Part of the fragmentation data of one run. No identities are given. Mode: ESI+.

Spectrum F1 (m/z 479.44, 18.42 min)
productMz: [67.67, 99.06, 113.91, 144.72, 225.14, 245.09, 265.96, 321.33, 340.79, 421.36, 422.37, 430.32, 437.37, 441.34, 461.43, 462.32, 462.43, 468.69, 477.41, 477.44, 479.17, 479.43]
height: [9, 10, 9, 10, 12, 11, 10, 43, 8, 17, 11, 11, 10, 10, 34, 10, 14, 9, 14, 14, 12, 100]

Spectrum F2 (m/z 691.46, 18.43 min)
productMz: [92.08, 104.13, 125.65, 158.97, 226.95, 266.96, 317.21, 362.95, 372.16, 503.71, 553.36, 606.24, 612.29, 632.01, 668.40, 671.63, 686.49, 687.94, 688.46, 688.47, 691.46, 691.66]
height: [6, 7, 7, 8, 9, 7, 6, 6, 6, 7, 6, 7, 7, 8, 6, 6, 7, 7, 7, 11, 100, 6]

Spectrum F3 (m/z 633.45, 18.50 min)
productMz: [88.82, 122.18, 158.97, 173.08, 221.98, 226.95, 294.94, 362.93, 364.94, 368.56, 430.91, 445.24, 495.84, 510.98, 587.25, 595.87, 608.86, 631.13, 631.20, 631.45, 631.55, 633.45]
height: [9, 10, 20, 17, 12, 13, 13, 24, 11, 10, 13, 9, 9, 10, 9, 9, 10, 13, 18, 11, 11, 100]

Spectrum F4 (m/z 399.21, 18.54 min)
productMz: [126.41, 145.37, 159.27, 159.57, 160.31, 193.10, 201.13, 205.35, 245.19, 257.14, 301.15, 326.73, 339.34, 358.14, 360.14, 379.00, 379.31, 382.30, 397.16, 397.32, 399.21, 399.32]
height: [7, 7, 6, 6, 6, 8, 9, 6, 6, 6, 7, 8, 7, 6, 8, 7, 7, 9, 7, 7, 100, 9]

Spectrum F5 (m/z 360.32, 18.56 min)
productMz: [78.30, 145.13, 154.62, 158.97, 199.15, 203.97, 226.95, 244.01, 248.01, 301.16, 343.87, 358.37, 359.92, 360.32]
height: [5, 6, 8, 16, 8, 8, 12, 6, 7, 7, 7, 6, 5, 100]

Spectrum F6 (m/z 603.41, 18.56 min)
productMz: [158.01, 158.96, 173.08, 187.08, 265.96, 311.48, 339.15, 412.70, 415.00, 431.91, 440.28, 533.17, 537.95, 544.45, 571.36, 600.15, 600.86, 601.30, 601.50, 603.03, 603.41, 603.65]
height: [4, 4, 12, 5, 4, 4, 4, 4, 4, 4, 4, 4, 3, 4, 4, 4, 5, 4, 4, 4, 100, 4]

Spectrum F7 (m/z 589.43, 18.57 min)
productMz: [76.61, 108.96, 173.08, 181.19, 203.05, 217.10, 223.17, 237.20, 237.22, 238.92, 266.90, 271.26, 301.22, 423.99, 525.30, 573.55, 586.47, 587.31, 587.43, 587.54, 589.07, 589.43]
height: [7, 7, 6, 8, 7, 7, 8, 7, 8, 7, 7, 8, 8, 7, 6, 6, 7, 6, 7, 10, 8, 100]

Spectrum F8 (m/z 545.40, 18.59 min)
productMz: [123.12, 161.23, 181.75, 184.73, 209.09, 211.09, 292.09, 350.87, 366.94, 445.97, 448.71, 457.30, 477.07, 490.42, 499.19, 499.62, 518.82, 527.46, 529.30, 543.34, 543.38, 545.40]
height: [7, 7, 9, 8, 7, 7, 9, 7, 7, 8, 7, 7, 7, 8, 7, 8, 9, 7, 7, 8, 17, 100]

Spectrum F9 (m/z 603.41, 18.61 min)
productMz: [45.31, 113.27, 173.08, 226.95, 250.17, 252.87, 267.10, 301.14, 329.23, 333.94, 362.94, 381.25, 430.92, 434.97, 435.28, 483.22, 545.43, 557.40, 601.48, 603.30, 603.40, 603.56]
height: [5, 4, 13, 5, 5, 5, 5, 5, 4, 5, 5, 5, 8, 6, 6, 5, 5, 6, 8, 5, 100, 10]

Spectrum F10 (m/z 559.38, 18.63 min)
productMz: [46.60, 130.15, 140.91, 153.66, 207.19, 217.09, 223.15, 264.88, 286.91, 288.85, 343.64, 478.05, 483.47, 498.68, 513.37, 526.32, 547.95, 555.86, 556.86, 557.40, 559.13, 559.38]
height: [4, 4, 5, 4, 4, 5, 6, 5, 4, 4, 4, 4, 5, 5, 4, 9, 4, 4, 5, 6, 57, 100]

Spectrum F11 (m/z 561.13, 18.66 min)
productMz: [107.98, 154.85, 226.95, 287.03, 309.13, 320.86, 338.06, 354.94, 396.18, 397.21, 454.22, 489.11, 544.66, 545.50, 559.01, 559.13, 559.28, 559.38, 559.51, 561.13, 561.38, 561.51]
height: [2, 2, 2, 2, 2, 2, 2, 2, 2, 2, 2, 2, 2, 2, 2, 100, 2, 40, 3, 41, 3, 2]

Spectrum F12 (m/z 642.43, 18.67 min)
productMz: [75.25, 158.96, 226.94, 232.99, 242.92, 257.16, 300.97, 307.18, 357.15, 360.33, 401.94, 527.23, 577.27, 594.24, 599.44, 639.41, 640.44, 642.35, 642.42, 642.48, 642.56, 642.81]
height: [9, 10, 10, 9, 10, 9, 15, 9, 9, 8, 9, 8, 8, 10, 9, 12, 10, 9, 100, 10, 9, 10]

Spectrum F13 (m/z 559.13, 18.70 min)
productMz: [129.74, 207.20, 212.75, 265.97, 274.45, 302.13, 316.23, 384.32, 387.36, 472.96, 483.84, 519.77, 556.39, 557.09, 557.36, 557.46, 558.98, 559.13, 559.24, 559.28, 559.39, 559.49]
height: [3, 2, 2, 3, 2, 2, 2, 2, 2, 2, 2, 2, 2, 3, 2, 3, 2, 100, 4, 2, 37, 3]

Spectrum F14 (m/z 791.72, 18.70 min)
productMz: [158.96, 186.12, 226.95, 252.86, 266.96, 287.85, 304.99, 317.92, 337.15, 362.93, 388.84, 405.20, 455.31, 533.50, 590.86, 653.02, 762.40, 763.69, 787.19, 791.54, 791.63, 791.72]
height: [4, 5, 19, 4, 5, 5, 4, 5, 5, 15, 4, 4, 16, 4, 5, 4, 4, 4, 5, 5, 4, 100]

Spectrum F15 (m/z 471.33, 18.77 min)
productMz: [111.08, 139.28, 155.14, 167.91, 173.37, 200.94, 226.96, 265.43, 265.96, 351.19, 359.09, 367.14, 404.91, 427.31, 438.56, 468.78, 469.25, 469.28, 469.32, 469.37, 470.98, 471.33]
height: [6, 9, 6, 6, 6, 7, 8, 6, 14, 7, 6, 6, 6, 7, 7, 7, 6, 8, 8, 6, 7, 100]

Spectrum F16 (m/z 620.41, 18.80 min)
productMz: [130.00, 135.00, 172.47, 226.95, 239.96, 268.97, 311.31, 345.92, 384.83, 487.15, 543.96, 578.01, 580.98, 601.58, 609.43, 616.56, 617.49, 617.94, 618.10, 618.43, 618.73, 620.41]
height: [7, 7, 6, 9, 6, 7, 7, 9, 6, 6, 8, 8, 7, 9, 6, 8, 12, 7, 8, 13, 7, 100]

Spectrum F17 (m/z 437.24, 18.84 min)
productMz: [129.98, 133.08, 154.88, 274.65, 298.87, 300.97, 301.21, 301.28, 311.76, 321.86, 339.35, 357.35, 358.36, 369.22, 371.17, 371.36, 372.17, 391.28, 435.28, 437.23, 437.30, 437.40]
height: [7, 7, 7, 9, 7, 7, 7, 9, 7, 7, 7, 28, 8, 9, 18, 9, 13, 7, 7, 100, 24, 10]

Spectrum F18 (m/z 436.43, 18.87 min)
productMz: [93.23, 103.06, 151.13, 161.68, 184.89, 226.95, 287.28, 295.15, 300.97, 308.37, 339.33, 340.34, 344.08, 347.25, 350.12, 357.36, 358.36, 371.18, 371.23, 376.36, 401.27, 433.32]
height: [41, 48, 33, 33, 100, 61, 34, 31, 35, 34, 34, 35, 35, 33, 33, 91, 82, 62, 33, 33, 53, 33]

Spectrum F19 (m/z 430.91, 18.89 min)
productMz: [110.90, 149.03, 157.99, 158.97, 158.99, 159.97, 172.12, 177.13, 181.40, 225.84, 226.95, 227.95, 294.94, 357.33, 357.37, 362.93, 365.15, 428.31, 429.27, 429.31, 431.17, 431.25]
height: [4, 4, 4, 11, 5, 4, 6, 4, 4, 5, 100, 6, 7, 5, 4, 5, 4, 24, 5, 9, 7, 5]

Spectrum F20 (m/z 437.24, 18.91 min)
productMz: [87.02, 95.03, 139.02, 153.06, 157.12, 184.01, 186.87, 301.29, 339.34, 340.35, 341.32, 357.27, 357.35, 358.36, 361.30, 363.50, 371.16, 416.26, 421.36, 435.27, 437.24, 437.40]
height: [8, 7, 8, 7, 7, 7, 7, 7, 12, 8, 8, 7, 19, 21, 7, 7, 23, 7, 10, 7, 100, 8]

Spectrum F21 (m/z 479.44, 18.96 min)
productMz: [116.05, 125.11, 167.08, 169.05, 192.12, 206.17, 225.14, 228.12, 236.79, 252.89, 321.33, 322.33, 419.33, 419.36, 421.36, 422.36, 439.13, 461.43, 462.42, 477.41, 479.08, 479.44]
height: [9, 10, 12, 9, 10, 9, 25, 9, 9, 10, 10, 16, 9, 9, 20, 13, 15, 44, 12, 16, 12, 100]

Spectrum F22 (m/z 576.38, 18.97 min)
productMz: [147.64, 163.12, 187.11, 226.77, 306.89, 314.98, 362.91, 385.38, 411.01, 488.38, 517.93, 519.48, 523.87, 531.43, 565.90, 573.37, 573.42, 573.85, 573.97, 574.40, 576.38, 576.55]
height: [8, 8, 8, 10, 8, 9, 14, 8, 9, 8, 9, 8, 9, 9, 8, 12, 21, 9, 9, 16, 100, 9]

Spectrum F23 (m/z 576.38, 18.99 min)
productMz: [56.01, 158.96, 193.00, 238.91, 261.13, 363.22, 369.20, 373.17, 437.18, 438.55, 441.25, 441.29, 470.39, 507.13, 541.57, 573.38, 573.94, 574.41, 576.27, 576.31, 576.38, 576.77]
height: [10, 9, 10, 8, 8, 8, 9, 8, 9, 9, 8, 13, 9, 11, 9, 14, 12, 22, 11, 10, 100, 8]

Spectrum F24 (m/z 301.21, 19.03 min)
productMz: [50.44, 85.64, 96.06, 117.35, 132.14, 149.15, 163.52, 165.03, 174.12, 188.28, 191.51, 191.55, 204.40, 206.57, 243.59, 254.23, 276.30, 283.17, 299.12, 299.23, 301.14, 301.21]
height: [4, 5, 3, 5, 5, 4, 3, 5, 5, 4, 5, 3, 4, 4, 4, 4, 4, 7, 3, 3, 18, 100]

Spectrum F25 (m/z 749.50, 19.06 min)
productMz: [111.10, 121.10, 155.07, 173.07, 202.99, 226.95, 262.18, 265.96, 282.84, 293.22, 294.17, 294.94, 344.14, 438.25, 463.12, 475.89, 498.91, 594.48, 701.21, 747.49, 749.37, 749.51]
height: [10, 12, 14, 9, 10, 12, 12, 23, 10, 12, 10, 10, 11, 12, 17, 10, 11, 10, 10, 11, 11, 100]

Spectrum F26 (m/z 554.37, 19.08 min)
productMz: [205.10, 217.11, 226.95, 240.79, 261.01, 301.20, 302.24, 327.08, 349.17, 413.74, 417.29, 513.50, 518.32, 542.30, 550.50, 550.62, 551.47, 551.63, 552.41, 554.30, 554.37, 554.54]
height: [6, 16, 13, 6, 7, 10, 8, 7, 7, 9, 8, 7, 8, 8, 7, 6, 6, 8, 6, 7, 100, 8]

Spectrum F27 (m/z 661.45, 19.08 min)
productMz: [170.96, 201.11, 226.95, 252.87, 254.73, 305.29, 362.94, 388.86, 396.31, 415.20, 473.22, 523.16, 525.27, 594.25, 643.21, 658.48, 659.40, 659.48, 661.45, 661.52, 661.59, 661.63]
height: [10, 9, 10, 11, 10, 10, 12, 9, 9, 12, 10, 11, 9, 10, 10, 9, 10, 9, 100, 12, 9, 16]

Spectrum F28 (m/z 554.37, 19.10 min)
productMz: [101.11, 205.18, 206.92, 206.94, 209.10, 214.15, 225.19, 226.96, 243.16, 268.96, 296.33, 328.38, 329.17, 351.14, 352.82, 359.16, 469.97, 551.20, 551.39, 551.54, 552.38, 554.37]
height: [9, 10, 9, 8, 9, 10, 8, 8, 10, 8, 9, 11, 11, 9, 9, 8, 9, 10, 9, 13, 8, 100]

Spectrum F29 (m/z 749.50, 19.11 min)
productMz: [129.99, 135.10, 175.95, 201.97, 226.95, 236.15, 265.97, 270.98, 302.21, 362.86, 430.92, 495.47, 498.89, 590.96, 598.40, 615.51, 668.52, 693.84, 747.61, 747.72, 749.50, 749.63]
height: [6, 7, 6, 6, 11, 6, 11, 7, 6, 6, 10, 6, 6, 6, 6, 7, 7, 6, 6, 6, 100, 9]

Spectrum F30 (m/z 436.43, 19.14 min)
productMz: [123.34, 152.14, 184.89, 218.82, 226.95, 256.19, 283.27, 283.31, 301.13, 301.22, 320.86, 339.35, 357.35, 358.36, 371.16, 375.36, 398.25, 411.00, 419.38, 421.38, 425.89, 434.39]
height: [41, 51, 69, 40, 43, 46, 82, 42, 67, 75, 58, 39, 82, 100, 75, 54, 55, 44, 61, 41, 52, 51]

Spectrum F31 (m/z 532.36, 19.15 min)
productMz: [91.79, 119.47, 121.10, 135.76, 146.12, 226.95, 258.49, 279.40, 294.94, 329.24, 393.23, 445.30, 450.28, 463.19, 494.03, 499.94, 512.44, 529.36, 529.82, 530.36, 530.43, 532.36]
height: [10, 10, 10, 9, 9, 22, 11, 9, 10, 11, 10, 10, 13, 11, 11, 11, 15, 13, 10, 13, 18, 100]

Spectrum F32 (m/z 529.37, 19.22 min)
productMz: [81.55, 126.98, 159.62, 189.04, 192.88, 226.08, 226.95, 252.87, 294.95, 327.22, 370.24, 377.22, 393.16, 393.22, 458.40, 460.80, 496.31, 513.44, 526.83, 527.34, 529.37, 529.48]
height: [11, 11, 12, 12, 15, 12, 18, 11, 11, 14, 12, 14, 17, 11, 11, 13, 11, 11, 18, 11, 100, 11]

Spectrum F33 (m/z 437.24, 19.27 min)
productMz: [113.08, 116.55, 123.12, 149.09, 184.89, 248.07, 255.75, 261.22, 279.96, 297.16, 301.15, 327.24, 339.35, 357.35, 358.37, 371.17, 384.42, 421.36, 435.20, 435.33, 437.23, 437.40]
height: [8, 7, 8, 7, 8, 7, 9, 7, 7, 11, 10, 8, 14, 25, 13, 17, 7, 7, 7, 7, 100, 14]

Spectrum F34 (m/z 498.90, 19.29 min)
productMz: [82.61, 90.43, 126.77, 158.96, 160.96, 180.10, 211.08, 217.11, 218.06, 226.95, 281.17, 282.00, 294.94, 338.93, 356.25, 362.93, 421.17, 441.29, 445.26, 455.32, 496.31, 496.57]
height: [10, 8, 8, 19, 8, 10, 8, 9, 7, 100, 7, 8, 14, 9, 8, 20, 9, 7, 8, 13, 8, 11]

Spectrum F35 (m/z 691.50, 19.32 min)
productMz: [57.27, 76.53, 130.00, 158.96, 161.07, 226.95, 237.11, 242.01, 349.18, 363.94, 386.43, 420.91, 493.47, 554.88, 659.42, 671.62, 683.23, 684.54, 688.96, 689.50, 689.62, 691.49]
height: [11, 10, 10, 10, 10, 24, 9, 9, 11, 11, 12, 12, 9, 9, 10, 15, 10, 11, 9, 14, 11, 100]

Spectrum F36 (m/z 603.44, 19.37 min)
productMz: [72.13, 173.08, 198.95, 294.93, 329.24, 331.26, 362.93, 379.38, 401.93, 425.05, 434.47, 469.92, 512.38, 560.00, 583.03, 584.71, 589.39, 598.16, 600.38, 601.47, 603.44, 603.55]
height: [10, 22, 9, 11, 9, 9, 11, 10, 9, 9, 10, 17, 13, 10, 9, 9, 9, 9, 11, 13, 100, 11]

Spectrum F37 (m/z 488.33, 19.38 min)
productMz: [141.16, 145.96, 147.96, 158.96, 177.69, 226.95, 243.95, 265.97, 281.95, 296.65, 315.68, 351.76, 385.22, 422.31, 452.29, 477.36, 485.30, 485.35, 486.35, 486.54, 488.33, 488.55]
height: [8, 8, 8, 8, 9, 8, 10, 9, 10, 8, 10, 9, 9, 10, 10, 10, 30, 41, 13, 9, 100, 11]

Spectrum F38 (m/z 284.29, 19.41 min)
productMz: [73.42, 102.09, 111.09, 116.77, 143.83, 144.14, 145.15, 147.54, 154.39, 186.15, 187.88, 208.93, 215.14, 217.00, 217.11, 222.97, 224.87, 232.06, 284.10, 284.16, 284.22, 284.30]
height: [7, 6, 5, 6, 7, 11, 5, 6, 5, 5, 5, 6, 5, 5, 5, 6, 8, 6, 6, 5, 5, 100]

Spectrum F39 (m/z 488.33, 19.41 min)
productMz: [63.52, 183.07, 206.29, 226.95, 303.94, 304.27, 313.50, 354.90, 358.96, 364.92, 395.33, 408.24, 444.23, 444.83, 472.40, 485.29, 485.34, 485.79, 486.14, 486.34, 486.63, 488.33]
height: [7, 8, 9, 12, 8, 10, 7, 16, 8, 8, 7, 8, 7, 7, 7, 12, 20, 8, 10, 8, 9, 100]

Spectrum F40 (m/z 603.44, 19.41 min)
productMz: [79.40, 158.96, 173.08, 197.97, 226.95, 226.98, 243.95, 265.96, 278.54, 311.72, 328.91, 329.26, 362.93, 364.97, 455.26, 468.98, 556.70, 559.41, 570.87, 600.39, 601.48, 603.45]
height: [8, 17, 17, 8, 9, 10, 10, 15, 9, 9, 10, 12, 11, 8, 11, 9, 8, 8, 10, 8, 12, 100]

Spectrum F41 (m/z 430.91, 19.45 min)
productMz: [79.77, 104.45, 123.12, 151.97, 158.96, 184.37, 185.85, 222.05, 226.95, 227.96, 228.95, 292.25, 294.93, 329.27, 387.26, 415.16, 428.30, 428.34, 429.21, 429.27, 429.30, 431.27]
height: [9, 7, 7, 6, 22, 7, 7, 8, 100, 6, 11, 6, 12, 6, 8, 7, 8, 9, 9, 7, 12, 12]

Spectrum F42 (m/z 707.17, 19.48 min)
productMz: [139.08, 216.15, 216.92, 217.12, 226.95, 227.95, 242.99, 259.12, 263.19, 362.94, 369.18, 430.91, 437.18, 479.48, 537.91, 647.31, 672.45, 688.66, 704.26, 705.13, 705.49, 707.17]
height: [6, 9, 6, 7, 6, 8, 8, 6, 7, 9, 6, 10, 7, 7, 7, 7, 6, 11, 6, 8, 23, 100]

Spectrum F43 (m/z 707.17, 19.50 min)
productMz: [117.13, 144.08, 198.34, 226.95, 232.91, 242.93, 257.83, 352.90, 359.10, 362.93, 440.24, 488.84, 500.11, 567.89, 575.12, 601.19, 635.69, 705.12, 705.49, 707.17, 707.44, 707.52]
height: [4, 5, 4, 4, 5, 5, 4, 4, 4, 6, 5, 5, 4, 6, 5, 4, 4, 5, 18, 100, 4, 4]

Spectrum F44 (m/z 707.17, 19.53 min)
productMz: [53.35, 177.13, 226.95, 230.94, 335.15, 362.93, 388.75, 430.91, 437.17, 507.13, 568.93, 577.12, 647.55, 688.67, 692.67, 703.67, 704.61, 705.13, 705.18, 705.46, 705.62, 707.17]
height: [3, 4, 11, 3, 4, 3, 4, 3, 3, 3, 3, 3, 3, 3, 3, 3, 3, 7, 5, 6, 3, 100]

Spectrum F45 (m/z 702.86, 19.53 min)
productMz: [158.96, 185.16, 200.94, 226.95, 265.95, 265.97, 281.05, 281.25, 343.00, 362.92, 371.16, 430.92, 432.95, 498.90, 546.48, 566.90, 634.87, 685.63, 699.61, 699.66, 700.43, 700.59]
height: [16, 15, 13, 74, 14, 13, 13, 15, 13, 27, 14, 100, 22, 20, 15, 26, 16, 16, 13, 20, 18, 20]

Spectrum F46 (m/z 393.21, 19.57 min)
productMz: [75.42, 133.10, 134.96, 135.60, 163.98, 199.79, 254.87, 259.11, 294.18, 300.27, 302.15, 308.42, 325.06, 329.24, 333.02, 345.23, 357.15, 366.62, 390.26, 393.21, 393.30, 393.35]
height: [3, 2, 3, 2, 2, 2, 2, 2, 2, 4, 2, 2, 2, 5, 2, 3, 2, 3, 4, 100, 3, 4]

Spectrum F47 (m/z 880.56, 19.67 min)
productMz: [129.16, 131.14, 137.61, 210.99, 215.39, 216.90, 217.10, 217.22, 218.11, 265.97, 362.92, 381.29, 430.91, 441.29, 471.10, 472.11, 473.10, 474.11, 475.10, 566.89, 741.87, 877.62]
height: [4, 4, 4, 4, 4, 5, 100, 4, 13, 5, 5, 5, 6, 7, 11, 12, 9, 7, 4, 4, 5, 4]

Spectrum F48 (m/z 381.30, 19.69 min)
productMz: [48.02, 58.05, 142.02, 151.08, 158.97, 171.06, 175.96, 187.40, 199.10, 226.95, 243.94, 291.06, 298.91, 310.12, 321.23, 324.32, 344.14, 379.21, 379.29, 381.21, 381.24, 381.30]
height: [7, 5, 5, 7, 10, 5, 5, 5, 6, 7, 6, 5, 5, 6, 5, 6, 5, 5, 5, 9, 5, 100]

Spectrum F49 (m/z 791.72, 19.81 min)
productMz: [122.10, 137.53, 158.96, 226.95, 252.87, 265.97, 284.24, 292.82, 299.57, 362.92, 376.71, 385.18, 392.67, 432.94, 498.92, 515.87, 567.90, 635.40, 687.86, 746.49, 789.61, 791.72]
height: [10, 13, 23, 25, 11, 10, 12, 10, 10, 14, 10, 11, 11, 11, 11, 10, 10, 14, 11, 11, 12, 100]

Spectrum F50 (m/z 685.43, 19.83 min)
productMz: [118.98, 137.42, 148.32, 217.11, 224.06, 226.95, 287.12, 362.92, 373.47, 398.09, 552.68, 592.35, 595.90, 669.95, 673.74, 677.51, 683.52, 685.23, 685.43, 685.55, 685.64, 685.78]
height: [4, 4, 4, 5, 4, 13, 4, 5, 4, 4, 4, 4, 4, 6, 5, 4, 4, 4, 100, 6, 7, 5]

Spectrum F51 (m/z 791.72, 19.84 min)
productMz: [105.91, 128.15, 130.16, 158.96, 226.95, 294.93, 303.04, 307.96, 380.93, 429.73, 430.92, 437.17, 447.91, 453.18, 539.38, 583.41, 641.13, 651.85, 702.86, 772.73, 789.69, 791.72]
height: [8, 8, 9, 18, 28, 7, 8, 7, 10, 9, 8, 7, 8, 8, 7, 7, 8, 10, 7, 8, 8, 100]

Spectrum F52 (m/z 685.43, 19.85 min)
productMz: [50.47, 142.15, 164.86, 265.95, 269.12, 291.93, 297.30, 302.11, 329.24, 349.92, 357.08, 357.97, 362.93, 379.92, 431.08, 469.93, 470.32, 521.94, 670.62, 683.57, 685.29, 685.43]
height: [4, 4, 4, 4, 4, 4, 4, 4, 4, 4, 5, 4, 4, 4, 4, 4, 4, 4, 4, 4, 5, 100]

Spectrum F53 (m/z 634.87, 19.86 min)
productMz: [47.13, 119.65, 129.99, 154.13, 158.96, 171.37, 193.60, 226.95, 294.94, 322.87, 362.93, 363.92, 430.91, 431.91, 498.88, 566.88, 569.39, 615.55, 631.45, 632.44, 633.15, 635.15]
height: [12, 10, 20, 12, 45, 12, 10, 100, 21, 10, 86, 13, 68, 15, 11, 21, 13, 12, 38, 30, 73, 42]

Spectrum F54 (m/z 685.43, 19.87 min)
productMz: [67.54, 158.97, 162.95, 172.16, 184.89, 202.38, 226.95, 265.96, 282.97, 294.93, 301.21, 362.93, 414.27, 430.92, 579.11, 606.37, 625.36, 651.88, 683.44, 685.43, 685.53, 685.59]
height: [3, 3, 3, 3, 3, 3, 12, 4, 3, 4, 4, 6, 3, 5, 3, 3, 3, 3, 4, 100, 4, 5]

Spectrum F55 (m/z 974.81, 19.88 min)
productMz: [84.75, 107.97, 134.99, 158.97, 217.12, 226.95, 294.94, 362.93, 363.94, 390.95, 421.37, 430.91, 432.85, 454.15, 559.52, 559.56, 566.89, 617.58, 702.87, 770.86, 838.85, 906.82]
height: [9, 12, 9, 15, 12, 100, 26, 27, 9, 9, 9, 22, 9, 9, 14, 9, 16, 10, 22, 14, 27, 10]

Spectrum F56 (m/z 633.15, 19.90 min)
productMz: [124.45, 135.89, 158.96, 181.92, 226.95, 227.95, 244.92, 294.94, 362.93, 372.10, 430.91, 431.73, 498.89, 566.89, 596.61, 630.54, 631.19, 631.43, 631.54, 633.15, 633.43, 633.53]
height: [2, 2, 11, 2, 23, 4, 2, 4, 21, 4, 19, 2, 8, 4, 2, 2, 2, 8, 3, 100, 3, 3]

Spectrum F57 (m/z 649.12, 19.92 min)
productMz: [52.22, 90.98, 110.53, 158.96, 161.30, 188.10, 226.95, 242.93, 243.94, 282.54, 291.16, 363.94, 389.84, 430.91, 515.02, 584.38, 644.18, 647.43, 647.57, 649.12, 649.40, 649.44]
height: [5, 10, 5, 6, 6, 5, 10, 6, 5, 5, 5, 6, 6, 9, 5, 6, 5, 6, 7, 100, 7, 5]

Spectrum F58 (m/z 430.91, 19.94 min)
productMz: [64.28, 92.11, 111.12, 119.16, 120.76, 127.23, 158.96, 159.97, 193.86, 226.89, 226.95, 227.96, 228.94, 251.01, 294.94, 361.19, 361.44, 362.92, 371.27, 372.98, 399.72, 428.30]
height: [4, 4, 4, 4, 3, 4, 13, 4, 4, 4, 100, 11, 3, 3, 6, 4, 4, 3, 4, 4, 4, 4]

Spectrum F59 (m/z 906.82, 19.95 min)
productMz: [103.90, 158.96, 158.98, 166.99, 213.96, 226.95, 227.17, 242.92, 294.94, 335.76, 352.90, 362.93, 363.93, 430.91, 498.90, 566.89, 634.88, 635.87, 702.87, 705.88, 770.85, 771.85]
height: [12, 17, 10, 10, 10, 100, 10, 17, 10, 11, 13, 35, 13, 12, 19, 18, 49, 12, 21, 15, 18, 12]

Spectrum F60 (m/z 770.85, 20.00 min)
productMz: [135.59, 158.97, 215.08, 226.95, 301.22, 312.91, 362.93, 418.05, 430.91, 432.07, 432.89, 498.90, 498.97, 499.89, 507.81, 511.47, 565.04, 566.89, 567.89, 634.88, 635.14, 768.64]
height: [9, 31, 8, 100, 9, 9, 21, 8, 56, 8, 11, 46, 8, 12, 8, 8, 8, 19, 8, 33, 12, 9]

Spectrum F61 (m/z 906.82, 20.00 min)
productMz: [152.98, 158.96, 178.33, 191.06, 225.83, 226.95, 294.94, 329.24, 352.18, 362.92, 413.00, 430.91, 456.84, 493.39, 498.90, 578.82, 634.88, 637.07, 699.81, 702.87, 770.84, 838.82]
height: [9, 14, 10, 11, 10, 100, 13, 9, 10, 37, 9, 38, 10, 9, 19, 9, 33, 9, 10, 14, 21, 11]

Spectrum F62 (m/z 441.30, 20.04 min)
productMz: [102.83, 226.95, 237.48, 260.90, 306.90, 310.07, 328.21, 338.36, 357.15, 371.16, 372.17, 384.03, 404.61, 405.29, 437.54, 438.24, 438.42, 439.24, 439.37, 439.40, 439.77, 441.30]
height: [6, 6, 8, 8, 6, 7, 6, 6, 6, 11, 6, 9, 6, 8, 7, 6, 13, 11, 7, 12, 7, 100]

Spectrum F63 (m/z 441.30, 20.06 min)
productMz: [74.74, 226.95, 234.89, 260.88, 289.18, 306.17, 340.24, 345.27, 359.21, 360.35, 371.16, 372.15, 379.26, 400.37, 405.38, 421.36, 424.31, 434.96, 438.23, 439.23, 441.30, 441.40]
height: [7, 7, 6, 6, 7, 10, 6, 7, 7, 8, 24, 12, 8, 7, 7, 17, 7, 8, 11, 6, 100, 7]

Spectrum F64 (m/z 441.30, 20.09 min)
productMz: [107.01, 158.96, 170.99, 174.94, 176.98, 226.96, 234.89, 238.90, 257.29, 295.11, 300.96, 302.66, 308.89, 358.37, 371.16, 416.89, 423.36, 438.23, 438.26, 438.42, 439.39, 441.30]
height: [8, 9, 10, 10, 8, 9, 9, 8, 10, 10, 8, 8, 10, 8, 16, 10, 9, 12, 9, 11, 9, 100]

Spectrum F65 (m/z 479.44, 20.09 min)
productMz: [125.11, 127.03, 138.83, 155.11, 225.14, 277.14, 307.20, 310.31, 321.32, 322.33, 338.15, 415.31, 421.35, 422.36, 423.38, 441.29, 454.27, 461.42, 462.43, 463.42, 466.32, 479.44]
height: [9, 10, 10, 9, 16, 10, 9, 10, 19, 18, 10, 10, 15, 15, 10, 21, 12, 42, 29, 13, 9, 100]

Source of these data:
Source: Peltigera hymenina (lichen)
MS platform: maXis
Method: UHPLC C18, Maxis Q-TOF, positive ESI
Extract: 50:50 acetonitrile/water
Material: lichen surface scrape
Title: Peltigera sp Lichen Average Surface Scrape
